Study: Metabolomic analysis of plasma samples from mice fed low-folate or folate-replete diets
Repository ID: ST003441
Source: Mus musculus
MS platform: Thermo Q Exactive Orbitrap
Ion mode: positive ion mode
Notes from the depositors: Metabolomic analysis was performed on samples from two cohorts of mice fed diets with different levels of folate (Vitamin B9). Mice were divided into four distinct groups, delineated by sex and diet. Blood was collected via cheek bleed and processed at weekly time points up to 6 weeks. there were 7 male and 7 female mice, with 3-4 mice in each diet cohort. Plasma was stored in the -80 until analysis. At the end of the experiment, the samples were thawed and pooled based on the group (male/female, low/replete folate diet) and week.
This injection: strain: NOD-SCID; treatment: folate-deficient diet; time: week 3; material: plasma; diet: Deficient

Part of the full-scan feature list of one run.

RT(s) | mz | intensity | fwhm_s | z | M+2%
14 | 111.092 | 1.4e5 | 7 | - | -
23 | 85.076 | 1.2e6 | 5 | - | -
23 | 103.087 | 3.4e5 | 5 | - | -
33 | 118.086 | 6.4e5 | 28 | - | -
34 | 151.098 | 2.1e5 | 13 | - | -
34 | 137.082 | 1.9e5 | 5 | - | -
39 | 103.087 | 3.3e5 | 5 | - | -
39 | 87.092 | 2.1e5 | 7 | - | -
40 | 128.118 | 1.6e5 | 7 | - | -
40 | 111.092 | 1.5e5 | 6 | - | -
45 | 182.085 | 1.1e5 | 51 | - | -
46 | 212.081 | 1.0e5 | 22 | - | -
47 | 121.966 | 1.8e5 | 90 | - | -
51 | 95.060 | 8.8e5 | 29 | - | -
54 | 213.094 | 1.9e5 | 45 | - | -
54 | 212.081 | 1.3e5 | 35 | - | -
61 | 212.013 | 1.2e5 | 10 | - | -
65 | 151.098 | 3.1e5 | 7 | - | -
65 | 153.113 | 1.6e5 | 11 | - | -
68 | 85.076 | 9.8e5 | 5 | - | -
68 | 112.087 | 7.8e5 | 27 | 1 | -
68 | 103.087 | 2.7e5 | 6 | - | -
69 | 95.060 | 9.3e5 | 34 | - | -
69 | 212.015 | 1.2e5 | 25 | - | -
76 | 123.964 | 9.9e4 | 86 | - | -
81 | 103.955 | 2.1e5 | 92 | - | -
88 | 212.087 | 3.2e5 | 6 | - | -
90 | 212.086 | 3.4e5 | 34 | - | -
91 | 599.503 | 4.6e5 | 7 | - | -
91 | 876.557 | 3.8e5 | 7 | - | -
91 | 100.509 | 1.6e5 | 5 | - | -
92 | 643.467 | 9.0e5 | 10 | 2 | -
92 | 789.072 | 5.7e5 | 10 | - | -
92 | 625.518 | 5.2e5 | 8 | 1 | -
92 | 576.499 | 3.2e5 | 14 | - | -
92 | 887.406 | 3.0e5 | 6 | - | -
92 | 601.518 | 2.7e5 | 6 | - | -
92 | 898.166 | 2.5e5 | 5 | - | -
92 | 575.503 | 2.3e5 | 6 | - | -
92 | 789.573 | 2.3e5 | 5 | - | -
92 | 100.265 | 2.1e5 | 7 | - | -
92 | 836.543 | 1.8e5 | 5 | - | -
93 | 614.446 | 9.5e5 | 13 | 2 | -
93 | 89.953 | 7.9e5 | 8 | - | -
93 | 811.104 | 7.5e5 | 9 | - | -
93 | 828.550 | 7.5e5 | 13 | 1 | -
93 | 646.255 | 5.4e5 | 7 | - | -
93 | 556.405 | 5.2e5 | 9 | 2 | -
93 | 654.331 | 4.9e5 | 8 | - | -
93 | 817.592 | 4.8e5 | 13 | 2 | -
93 | 672.270 | 4.3e5 | 10 | - | -
93 | 551.409 | 3.5e5 | 3 | - | -
93 | 527.067 | 3.3e5 | 7 | 3 | -
93 | 70.719 | 2.5e5 | 7 | - | -
93 | 604.456 | 2.3e5 | 10 | - | -
94 | 760.051 | 6.6e5 | 10 | 1 | -
94 | 771.570 | 6.4e5 | 15 | - | -
94 | 585.426 | 5.4e5 | 12 | 2 | -
94 | 90.290 | 5.3e5 | 5 | - | -
94 | 740.521 | 4.7e5 | 15 | 1 | -
94 | 658.291 | 4.7e5 | 8 | - | -
94 | 565.761 | 4.7e5 | 6 | 3 | -
94 | 532.061 | 3.5e5 | 7 | - | -
94 | 598.945 | 2.7e5 | 7 | - | -
94 | 536.165 | 2.7e5 | 10 | - | -
94 | 603.535 | 2.5e5 | 7 | - | -
94 | 559.471 | 2.2e5 | 9 | - | -
94 | 73.943 | 2.0e5 | 6 | - | -
95 | 792.588 | 1.2e6 | 17 | - | -
95 | 92.508 | 1.1e6 | 15 | - | -
95 | 89.953 | 1.1e6 | 11 | - | -
95 | 766.536 | 9.4e5 | 12 | 1 | -
95 | 781.583 | 9.0e5 | 8 | 2 | -
95 | 90.064 | 8.2e5 | 8 | - | -
95 | 491.374 | 8.2e5 | 17 | 2 | -
95 | 768.550 | 8.1e5 | 17 | 1 | -
95 | 839.626 | 7.9e5 | 12 | 2 | -
95 | 764.520 | 7.7e5 | 13 | 1 | -
95 | 89.728 | 7.1e5 | 13 | - | -
95 | 822.596 | 6.5e5 | 16 | - | -
95 | 546.414 | 5.6e5 | 7 | - | -
95 | 792.552 | 5.6e5 | 20 | - | -
95 | 878.569 | 5.4e5 | 9 | - | -
95 | 92.620 | 5.3e5 | 15 | - | -
95 | 511.881 | 4.5e5 | 6 | - | -
95 | 569.923 | 3.8e5 | 10 | 2 | -
95 | 869.146 | 3.6e5 | 8 | - | -
95 | 90.401 | 3.3e5 | 13 | - | -
95 | 803.602 | 3.2e5 | 9 | - | -
95 | 540.903 | 2.9e5 | 10 | - | -
95 | 84.731 | 2.9e5 | 8 | - | -
95 | 89.393 | 1.7e5 | 6 | - | -
97 | 312.326 | 1.1e6 | 18 | - | -
97 | 92.844 | 1.0e6 | 18 | - | -
97 | 856.577 | 1.0e6 | 13 | - | -
97 | 818.603 | 9.4e5 | 16 | 1 | -
97 | 858.596 | 9.0e5 | 12 | 1 | -
97 | 758.219 | 7.3e5 | 20 | - | -
97 | 429.372 | 7.2e5 | 12 | - | -
97 | 794.567 | 7.1e5 | 16 | 1 | -
